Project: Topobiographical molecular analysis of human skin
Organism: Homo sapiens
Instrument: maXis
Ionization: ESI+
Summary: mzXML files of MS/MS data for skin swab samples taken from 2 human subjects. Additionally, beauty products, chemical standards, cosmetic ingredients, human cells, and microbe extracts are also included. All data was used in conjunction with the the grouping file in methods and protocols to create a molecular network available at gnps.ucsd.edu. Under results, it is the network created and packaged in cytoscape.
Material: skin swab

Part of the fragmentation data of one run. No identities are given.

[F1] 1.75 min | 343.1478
+++ > 20 %: [105.033 / 163.074]
++ 5–20 %: [98.982 / 106.037 / 125.098 / 138.964 / 149.062 / 159.067 / 164.079 / 165.080 / 171.060 / 181.082 / 183.100 / 210.078 / 217.097 / 240.168 / 248.058 / 255.049 / 256.085 / 341.160]
+ ≤ 5 %: [139.044 / 181.044]

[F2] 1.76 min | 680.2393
+++ > 20 %: [337.104 / 365.134]
++ 5–20 %: [105.034 / 338.099 / 366.136]
+ ≤ 5 %: [169.056 / 222.017 / 257.011 / 278.963 / 307.027 / 339.107 / 346.165 / 373.948 / 411.082 / 433.129 / 445.014 / 541.062 / 594.004 / 667.261]

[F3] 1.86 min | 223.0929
+++ > 20 %: [223.093]
++ 5–20 %: [105.032 / 221.077]
+ ≤ 5 %: [106.033 / 125.104 / 139.053 / 139.107 / 151.074 / 156.013 / 160.110 / 165.053 / 171.123 / 174.085 / 181.084 / 182.982 / 186.120 / 189.024 / 199.071 / 206.114 / 207.101 / 215.019 / 221.114]

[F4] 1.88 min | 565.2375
+++ > 20 %: [225.106 / 365.134]
++ 5–20 %: [143.108 / 163.036 / 192.079 / 210.957 / 223.091 / 255.118 / 267.091 / 291.092 / 293.111 / 309.096 / 309.977 / 323.121 / 337.103 / 366.138 / 367.145 / 371.086 / 457.880 / 503.858 / 506.875 / 558.575]

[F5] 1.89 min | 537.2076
+++ > 20 %: [337.102 / 338.106]
++ 5–20 %: [197.048 / 199.110 / 225.105 / 251.042 / 303.089 / 332.661 / 335.106 / 339.112 / 340.110 / 365.130 / 366.138 / 386.063 / 414.139 / 535.131]
+ ≤ 5 %: [125.060 / 133.027 / 211.064 / 228.952 / 293.209 / 307.082]

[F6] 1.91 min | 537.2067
+++ > 20 %: [337.105]
++ 5–20 %: [151.037 / 225.108 / 338.108 / 365.133]
+ ≤ 5 %: [137.016 / 145.036 / 163.038 / 172.011 / 175.025 / 207.109 / 223.091 / 224.738 / 265.106 / 271.099 / 285.022 / 303.082 / 387.079 / 401.161 / 436.225 / 483.128 / 532.246]

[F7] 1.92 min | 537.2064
+++ > 20 %: [225.109 / 337.103 / 338.107]
++ 5–20 %: [243.992 / 291.081 / 365.139 / 481.233]
+ ≤ 5 %: [98.974 / 122.079 / 194.997 / 217.071 / 221.093 / 224.095 / 243.052 / 253.122 / 255.049 / 283.149 / 299.132 / 303.083 / 339.149 / 341.120 / 360.024]

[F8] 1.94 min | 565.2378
+++ > 20 %: [365.135 / 366.135]
++ 5–20 %: [223.095 / 225.109 / 291.085 / 292.090]
+ ≤ 5 %: [139.039 / 207.070 / 240.055 / 241.001 / 243.098 / 265.067 / 293.089 / 322.157 / 366.200 / 377.127 / 384.136 / 448.889 / 463.227 / 495.995 / 502.565 / 555.507]

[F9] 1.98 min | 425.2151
+++ > 20 %: [123.042 / 139.038 / 223.093 / 225.109 / 291.085]
++ 5–20 %: [119.049 / 124.046 / 140.043 / 147.042 / 165.053 / 224.095 / 226.113 / 273.077 / 292.088 / 293.090]
+ ≤ 5 %: [105.032 / 111.042 / 151.037 / 161.059 / 162.060 / 169.015 / 169.044]

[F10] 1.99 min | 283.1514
+++ > 20 %: [283.152]
++ 5–20 %: [99.046 / 124.048 / 124.081 / 125.064 / 133.082 / 134.038 / 162.990 / 167.143 / 171.094 / 193.061 / 199.014 / 206.068 / 209.185 / 223.092 / 224.104 / 228.059 / 253.062 / 258.067 / 263.125 / 281.098 / 281.135]

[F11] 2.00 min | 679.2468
+++ > 20 %: [337.103 / 338.108 / 365.134 / 366.135]
++ 5–20 %: [126.089 / 183.083 / 228.982 / 250.107 / 257.069 / 324.072 / 388.109 / 390.655 / 483.033 / 591.146]
+ ≤ 5 %: [181.965 / 291.092 / 317.007 / 345.002 / 349.175 / 367.142 / 475.281 / 547.081]

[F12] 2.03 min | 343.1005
+++ > 20 %: [105.033 / 163.074 / 164.078 / 181.047 / 193.047]
++ 5–20 %: [103.053 / 106.036 / 109.028 / 110.037 / 116.072 / 137.062 / 147.050 / 155.108 / 183.993 / 193.083 / 199.181 / 249.083 / 298.095 / 318.109 / 327.090 / 331.158 / 343.100]

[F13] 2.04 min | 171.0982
+++ > 20 %: [141.054 / 169.049 / 171.098]
++ 5–20 %: [109.028 / 109.064 / 111.008 / 125.058 / 126.029 / 142.058]
+ ≤ 5 %: [93.032 / 95.047 / 107.089 / 108.089 / 110.032 / 111.039 / 113.058 / 121.049 / 121.101 / 123.076 / 127.041 / 151.037 / 153.092]

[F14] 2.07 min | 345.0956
+++ > 20 %: [105.033 / 163.075 / 193.049 / 327.084]
++ 5–20 %: [123.043 / 147.042 / 163.038 / 164.079 / 165.054 / 171.100 / 181.052 / 183.068 / 194.052 / 248.064 / 250.104 / 308.163 / 311.158 / 317.099 / 319.103 / 343.111 / 345.094]
+ ≤ 5 %: [125.051]

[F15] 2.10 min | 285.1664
+++ > 20 %: [283.150 / 285.165]
++ 5–20 %: [110.066 / 114.107 / 116.075 / 125.057 / 129.101 / 132.098 / 135.116 / 157.098 / 165.070 / 171.096 / 175.080 / 175.105 / 181.065 / 186.089 / 221.073 / 222.160 / 227.055 / 241.096 / 253.084 / 283.118]

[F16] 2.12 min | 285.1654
+++ > 20 %: [253.085 / 283.152 / 285.167]
++ 5–20 %: [96.092 / 103.077 / 120.079 / 145.043 / 151.852 / 153.070 / 165.078 / 166.086 / 171.097 / 181.065 / 183.068 / 207.108 / 215.089 / 222.150 / 227.105 / 230.090 / 240.079 / 254.093 / 268.154]

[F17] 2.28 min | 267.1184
+++ > 20 %: [267.119]
++ 5–20 %: [107.050 / 109.074 / 127.114 / 129.103 / 143.055 / 149.132 / 159.050 / 161.100 / 175.048 / 179.112 / 196.058 / 196.987 / 205.124 / 215.019 / 216.102 / 219.104 / 219.132 / 249.110 / 249.146 / 265.137 / 265.248]

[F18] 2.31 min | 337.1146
+++ > 20 %: [113.107 / 120.081 / 125.055 / 155.978 / 158.914 / 161.102 / 163.061 / 167.066 / 175.025 / 194.056 / 211.102 / 215.019 / 215.057 / 219.052 / 221.103 / 245.027 / 248.064 / 251.158 / 272.144 / 283.172 / 295.153 / 335.210]

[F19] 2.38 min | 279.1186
+++ > 20 %: [120.081 / 279.118]
++ 5–20 %: [103.055 / 110.070 / 131.080 / 132.102 / 151.079 / 152.080 / 155.043 / 165.014 / 165.087 / 170.128 / 189.125 / 196.106 / 207.100 / 208.131 / 214.085 / 215.110 / 221.076 / 236.039 / 241.018 / 277.108]

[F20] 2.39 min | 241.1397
+++ > 20 %: [241.141]
++ 5–20 %: [99.043 / 107.085 / 113.061 / 123.081 / 127.077 / 140.105 / 143.107 / 149.097 / 152.058 / 158.927 / 166.055 / 175.109 / 181.082 / 194.054 / 205.120 / 207.104 / 207.138 / 223.089 / 225.041 / 232.100 / 239.090]

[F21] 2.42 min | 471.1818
+++ > 20 %: [471.183]
++ 5–20 %: [209.083 / 210.085 / 219.067 / 225.075 / 283.152 / 469.169]
+ ≤ 5 %: [102.052 / 118.077 / 123.043 / 140.047 / 141.055 / 155.076 / 181.048 / 223.096 / 241.149 / 243.081 / 284.143 / 348.128 / 398.117 / 468.225 / 468.879]

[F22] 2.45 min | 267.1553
+++ > 20 %: [249.110 / 267.156]
++ 5–20 %: [161.093 / 191.102 / 207.099 / 209.114 / 223.134 / 265.141]
+ ≤ 5 %: [111.042 / 131.083 / 141.088 / 143.094 / 187.073 / 189.122 / 220.107 / 231.129 / 233.118 / 233.146 / 248.129 / 250.121 / 251.168 / 265.104]

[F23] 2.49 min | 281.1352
+++ > 20 %: [281.135]
++ 5–20 %: [205.075 / 221.119 / 225.110 / 263.087 / 265.141 / 279.120]
+ ≤ 5 %: [97.100 / 102.046 / 128.061 / 157.067 / 163.115 / 165.087 / 167.066 / 175.043 / 180.106 / 185.100 / 223.133 / 244.106 / 247.133 / 266.139 / 279.091]

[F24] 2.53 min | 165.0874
+++ > 20 %: [105.032 / 163.075 / 165.089]
++ 5–20 %: [95.008 / 105.068 / 106.037 / 107.087 / 108.949 / 110.102 / 117.042 / 123.083 / 124.084 / 131.050 / 133.064 / 138.033 / 146.034 / 147.044 / 147.081 / 148.083 / 149.094 / 153.040 / 154.067]

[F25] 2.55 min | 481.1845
+++ > 20 %: [137.059 / 297.112 / 315.121]
++ 5–20 %: [107.050 / 161.056 / 194.071 / 195.081 / 204.123 / 225.103 / 237.090 / 239.065 / 252.075 / 257.082 / 265.089 / 277.114 / 281.136 / 283.153 / 285.109 / 298.116 / 316.125 / 337.104 / 451.176]

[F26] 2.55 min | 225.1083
+++ > 20 %: [164.072 / 225.109]
++ 5–20 %: [95.086 / 105.069 / 109.067 / 109.101 / 113.963 / 119.088 / 121.066 / 139.074 / 164.999 / 165.091 / 165.150 / 167.102 / 171.115 / 178.086 / 179.137 / 185.991 / 189.122 / 204.090 / 205.082 / 207.099]

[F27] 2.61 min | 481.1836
+++ > 20 %: [137.059 / 309.127 / 315.121]
++ 5–20 %: [138.062 / 163.079 / 181.066 / 194.073 / 210.066 / 221.060 / 226.094 / 227.065 / 227.125 / 238.057 / 253.138 / 265.079 / 266.085 / 271.089 / 285.110 / 297.114 / 316.123 / 327.121 / 463.171]

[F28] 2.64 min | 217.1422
+++ > 20 %: [125.095 / 217.141]
++ 5–20 %: [97.101 / 107.088 / 108.034 / 113.054 / 113.094 / 121.103 / 123.043 / 123.080 / 131.086 / 136.991 / 141.070 / 153.089 / 154.040 / 161.097 / 163.043 / 175.059 / 181.083 / 185.114 / 196.086 / 215.131]

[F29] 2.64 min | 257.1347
+++ > 20 %: [111.079 / 257.135]
++ 5–20 %: [99.043 / 105.031 / 107.052 / 109.065 / 127.073 / 135.116 / 139.071 / 141.093 / 145.036 / 149.094 / 151.067 / 159.076 / 163.120 / 182.048 / 199.094 / 208.045 / 222.141 / 223.134 / 238.113 / 255.119]

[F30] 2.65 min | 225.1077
+++ > 20 %: [191.144 / 209.152 / 225.108]
++ 5–20 %: [99.043 / 107.086 / 121.101 / 123.079 / 125.097 / 127.075 / 127.111 / 133.099 / 135.081 / 139.109 / 145.101 / 149.094 / 151.110 / 161.135 / 207.135 / 209.077 / 209.119 / 223.094 / 223.131]

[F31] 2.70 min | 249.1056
+++ > 20 %: [90.946 / 97.053 / 109.071 / 115.051 / 116.059 / 127.051 / 128.061 / 145.068 / 161.065 / 177.127 / 187.073 / 187.151 / 189.091 / 199.074 / 201.048 / 204.077 / 205.085 / 207.096 / 213.111 / 217.112 / 231.096 / 241.995]

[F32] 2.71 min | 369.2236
+++ > 20 %: [367.167 / 367.207 / 369.222]
++ 5–20 %: [110.071 / 121.031 / 123.080 / 132.093 / 157.087 / 167.005 / 171.097 / 173.127 / 181.046 / 207.140 / 209.115 / 213.120 / 292.046 / 292.134 / 299.118 / 309.134 / 331.178 / 351.213 / 353.199]

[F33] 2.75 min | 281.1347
+++ > 20 %: [281.135]
++ 5–20 %: [109.065 / 121.024 / 123.043 / 124.053 / 135.099 / 165.088 / 166.095 / 167.110 / 183.099 / 194.076 / 201.127 / 205.119 / 222.165 / 223.756 / 227.093 / 229.121 / 247.100 / 247.126 / 251.122 / 264.167 / 279.121]

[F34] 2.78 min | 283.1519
+++ > 20 %: [225.107 / 265.143 / 281.135 / 283.149]
++ 5–20 %: [107.051 / 117.090 / 123.041 / 123.079 / 137.060 / 141.063 / 141.091 / 143.077 / 167.065 / 195.088 / 205.119 / 207.098 / 217.141 / 247.130 / 248.134 / 266.140 / 267.172 / 268.178]

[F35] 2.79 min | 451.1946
+++ > 20 %: [329.137 / 347.147 / 348.153 / 421.185]
++ 5–20 %: [121.064 / 122.037 / 134.033 / 137.058 / 147.043 / 155.070 / 161.057 / 165.067 / 167.068 / 175.075 / 182.075 / 193.087 / 251.123 / 270.082 / 301.104 / 315.122 / 330.139 / 422.183]

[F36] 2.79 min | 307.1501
+++ > 20 %: [307.151]
++ 5–20 %: [181.044 / 181.084 / 210.118 / 215.147 / 218.115 / 226.100 / 231.138 / 237.005 / 253.128 / 255.128 / 265.139 / 268.125 / 289.140 / 290.144]
+ ≤ 5 %: [152.077 / 161.100 / 227.063 / 255.166 / 259.087 / 288.118 / 290.173]

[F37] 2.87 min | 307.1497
+++ > 20 %: [307.150]
++ 5–20 %: [111.082 / 113.092 / 115.054 / 121.066 / 141.096 / 142.103 / 151.110 / 167.082 / 181.049 / 187.058 / 217.047 / 229.126 / 247.048 / 248.132 / 253.147 / 265.142 / 270.000 / 289.148 / 290.143 / 301.140 / 305.134]

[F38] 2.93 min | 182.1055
+++ > 20 %: [163.132]
++ 5–20 %: [107.071 / 164.135 / 182.106]
+ ≤ 5 %: [153.055 / 165.127]

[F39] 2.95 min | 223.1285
+++ > 20 %: [223.129]
++ 5–20 %: [101.094 / 125.091 / 131.089 / 160.073 / 163.133 / 207.141 / 214.121 / 219.093]
+ ≤ 5 %: [107.069 / 124.041 / 127.109 / 132.049 / 135.045 / 149.096 / 151.070 / 174.085 / 180.090 / 180.167 / 201.080 / 206.083 / 214.082]

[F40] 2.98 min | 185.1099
+++ > 20 %: [185.114]
++ 5–20 %: [123.079 / 126.896 / 137.095 / 139.114 / 140.039 / 149.091 / 151.069 / 153.053 / 165.049 / 183.098 / 183.139]
+ ≤ 5 %: [92.054 / 98.019 / 100.988 / 109.065 / 123.042 / 124.995 / 138.058 / 139.074 / 140.994 / 164.088]

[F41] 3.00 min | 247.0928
+++ > 20 %: [247.094]
++ 5–20 %: [101.042 / 114.946 / 119.054 / 126.042 / 128.060 / 129.060 / 135.080 / 148.056 / 159.024 / 169.097 / 182.086 / 187.071 / 189.088 / 193.074 / 217.088 / 229.138 / 231.101 / 231.138 / 237.097 / 245.045 / 245.143]

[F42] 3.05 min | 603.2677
+++ > 20 %: [209.047 / 227.057 / 245.069 / 263.079 / 415.163]
++ 5–20 %: [416.165 / 433.172]
+ ≤ 5 %: [171.032 / 181.048 / 189.023 / 191.035 / 210.050 / 228.061 / 246.071 / 263.140 / 265.104 / 349.153 / 417.172 / 419.155 / 434.187]

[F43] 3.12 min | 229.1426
+++ > 20 %: [109.100 / 121.102 / 145.099 / 151.111 / 163.110 / 169.084 / 173.095 / 181.122 / 209.149 / 227.124 / 229.142]
++ 5–20 %: [109.026 / 111.044 / 123.077 / 127.073 / 127.114 / 149.097 / 167.107 / 167.141 / 191.139 / 195.139 / 210.154]

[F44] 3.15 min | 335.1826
+++ > 20 %: [106.035 / 111.041 / 123.082 / 149.057 / 150.064 / 209.119 / 224.107 / 253.144 / 283.155 / 284.160 / 301.165 / 319.109 / 333.114 / 333.164 / 335.182]
++ 5–20 %: [93.066 / 203.108 / 211.107 / 221.090 / 227.124 / 280.094 / 319.188]

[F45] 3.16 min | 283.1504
+++ > 20 %: [283.150]
++ 5–20 %: [165.070 / 253.085 / 254.091]
+ ≤ 5 %: [127.111 / 137.096 / 153.064 / 161.058 / 169.122 / 193.062 / 197.126 / 209.116 / 219.043 / 223.019 / 225.091 / 251.128 / 263.077 / 265.177 / 267.162 / 269.140 / 281.136 / 281.172]

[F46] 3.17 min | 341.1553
+++ > 20 %: [105.033 / 163.074 / 181.050 / 339.177]
++ 5–20 %: [94.016 / 97.065 / 121.062 / 123.080 / 153.099 / 155.078 / 164.079 / 169.082 / 183.099 / 277.182 / 282.153 / 285.147 / 307.154 / 311.089 / 322.203 / 339.106 / 339.216 / 341.156]

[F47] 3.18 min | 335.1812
+++ > 20 %: [335.181]
++ 5–20 %: [105.030 / 137.059 / 149.059 / 150.061 / 167.067 / 333.162]
+ ≤ 5 %: [98.972 / 121.104 / 144.101 / 153.086 / 155.072 / 172.055 / 207.191 / 226.158 / 227.084 / 233.152 / 242.114 / 251.127 / 265.041 / 301.156 / 333.093]

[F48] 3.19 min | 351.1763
+++ > 20 %: [125.095 / 203.105 / 349.161 / 349.201 / 351.179]
++ 5–20 %: [119.083 / 123.082 / 126.065 / 151.094 / 179.011 / 209.061 / 224.036 / 241.201 / 251.161 / 256.164 / 266.110 / 271.102 / 283.139 / 289.071 / 293.170 / 320.663 / 332.143]

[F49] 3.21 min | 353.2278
+++ > 20 %: [351.177 / 351.209 / 353.228]
++ 5–20 %: [139.075 / 335.220]
+ ≤ 5 %: [105.068 / 109.028 / 120.020 / 144.082 / 157.087 / 165.096 / 181.119 / 228.134 / 233.158 / 250.104 / 256.078 / 293.175 / 297.185 / 298.070 / 307.169 / 313.055 / 319.150]

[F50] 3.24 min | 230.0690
+++ > 20 %: [105.033 / 149.059 / 211.096 / 230.069]
++ 5–20 %: [106.035 / 150.062 / 207.052 / 212.099]
+ ≤ 5 %: [94.075 / 112.885 / 114.948 / 123.041 / 151.065 / 179.000 / 197.015 / 215.020 / 228.166]

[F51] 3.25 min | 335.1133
+++ > 20 %: [97.065 / 105.035 / 107.054 / 124.084 / 131.087 / 149.060 / 149.097 / 150.061 / 159.119 / 181.085 / 203.145 / 230.070 / 232.076 / 251.104 / 267.045 / 298.199 / 299.146 / 299.194 / 315.151 / 319.182 / 333.166 / 335.115]

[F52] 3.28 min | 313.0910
+++ > 20 %: [105.033 / 149.058]
++ 5–20 %: [76.072 / 99.048 / 121.100 / 123.045 / 123.118 / 131.119 / 149.090 / 151.038 / 152.040 / 195.095 / 200.121 / 209.119 / 211.161 / 223.136 / 236.120 / 261.179 / 267.171 / 295.077 / 297.207 / 311.152]

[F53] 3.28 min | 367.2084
+++ > 20 %: [365.135 / 365.193 / 367.208]
++ 5–20 %: [137.096 / 153.091 / 195.098 / 251.126 / 265.141]
+ ≤ 5 %: [99.046 / 119.088 / 139.076 / 145.098 / 193.123 / 197.009 / 207.103 / 219.138 / 252.120 / 271.145 / 273.195 / 291.156 / 347.152 / 349.199]

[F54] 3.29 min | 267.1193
+++ > 20 %: [265.138 / 267.122]
++ 5–20 %: [111.082 / 117.068 / 119.053 / 119.085 / 123.078 / 125.093 / 133.105 / 141.072 / 173.061 / 184.071 / 191.105 / 193.088 / 207.097 / 231.136 / 245.046 / 247.090 / 249.103 / 249.147 / 263.056 / 265.098]

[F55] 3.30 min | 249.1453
+++ > 20 %: [171.101 / 189.108 / 247.130 / 249.146]
++ 5–20 %: [94.028 / 133.105 / 141.048 / 150.054 / 156.063 / 159.117 / 163.077 / 170.055 / 171.124 / 172.106 / 178.057 / 188.088 / 196.109 / 200.127 / 205.051 / 205.159 / 213.116 / 245.036]

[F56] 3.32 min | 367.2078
+++ > 20 %: [251.125 / 365.136 / 367.208]
++ 5–20 %: [161.055 / 222.120 / 233.118 / 243.104 / 249.145 / 252.127 / 253.125 / 267.155 / 291.155 / 293.138 / 309.168 / 310.171 / 347.185 / 349.197 / 365.189]
+ ≤ 5 %: [123.043 / 193.080 / 247.172 / 267.796]

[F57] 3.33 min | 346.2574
+++ > 20 %: [107.083 / 153.089 / 163.075 / 164.077 / 193.160 / 209.154 / 211.134 / 211.173 / 257.189 / 275.203 / 293.210 / 311.220]
++ 5–20 %: [105.032 / 106.073 / 123.080 / 127.074 / 166.083 / 189.125 / 189.158 / 293.177 / 294.214 / 311.177]

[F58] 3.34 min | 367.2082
+++ > 20 %: [251.125 / 365.136 / 365.189 / 367.207]
++ 5–20 %: [293.132 / 309.168 / 349.197]
+ ≤ 5 %: [122.039 / 123.040 / 135.080 / 150.061 / 177.085 / 190.075 / 191.104 / 193.081 / 208.094 / 217.082 / 222.088 / 233.116 / 267.157 / 328.136 / 329.225]

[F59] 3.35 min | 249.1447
+++ > 20 %: [249.145]
++ 5–20 %: [103.058 / 121.094 / 123.078 / 131.035 / 143.105 / 147.116 / 160.079 / 178.094 / 183.104 / 200.090 / 205.079 / 212.079 / 224.056 / 247.095]
+ ≤ 5 %: [109.098 / 111.084 / 157.071 / 185.127 / 191.069 / 230.093 / 231.976]

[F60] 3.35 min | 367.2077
+++ > 20 %: [365.135 / 365.189 / 367.208]
++ 5–20 %: [207.100 / 251.125 / 293.133 / 309.164 / 331.185 / 349.197 / 350.205]
+ ≤ 5 %: [115.057 / 117.076 / 125.094 / 149.091 / 161.099 / 165.093 / 206.094 / 215.101 / 219.099 / 233.149 / 289.145 / 309.057]

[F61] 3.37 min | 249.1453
+++ > 20 %: [249.144]
++ 5–20 %: [105.032 / 111.080 / 115.076 / 146.074 / 160.064 / 162.095 / 163.073 / 169.089 / 170.099 / 171.097 / 177.056 / 177.085 / 183.099 / 187.077 / 197.012 / 209.072 / 210.071 / 218.069 / 220.092 / 229.084 / 237.124]

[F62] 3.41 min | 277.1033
+++ > 20 %: [277.102]
++ 5–20 %: [101.042 / 111.078 / 134.065 / 147.117 / 149.024 / 159.075 / 163.122 / 169.092 / 207.097 / 217.085 / 223.082 / 223.171 / 227.093 / 228.080 / 231.062 / 233.110 / 243.171 / 259.183 / 261.123 / 262.144 / 263.080]

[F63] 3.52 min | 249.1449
+++ > 20 %: [249.145]
++ 5–20 %: [109.103 / 113.063 / 139.109 / 145.067 / 146.108 / 147.119 / 154.067 / 155.107 / 161.064 / 172.076 / 187.115 / 195.155 / 204.078 / 207.011 / 209.061 / 219.101 / 229.108 / 233.160 / 235.105 / 247.082]
+ ≤ 5 %: [103.056]
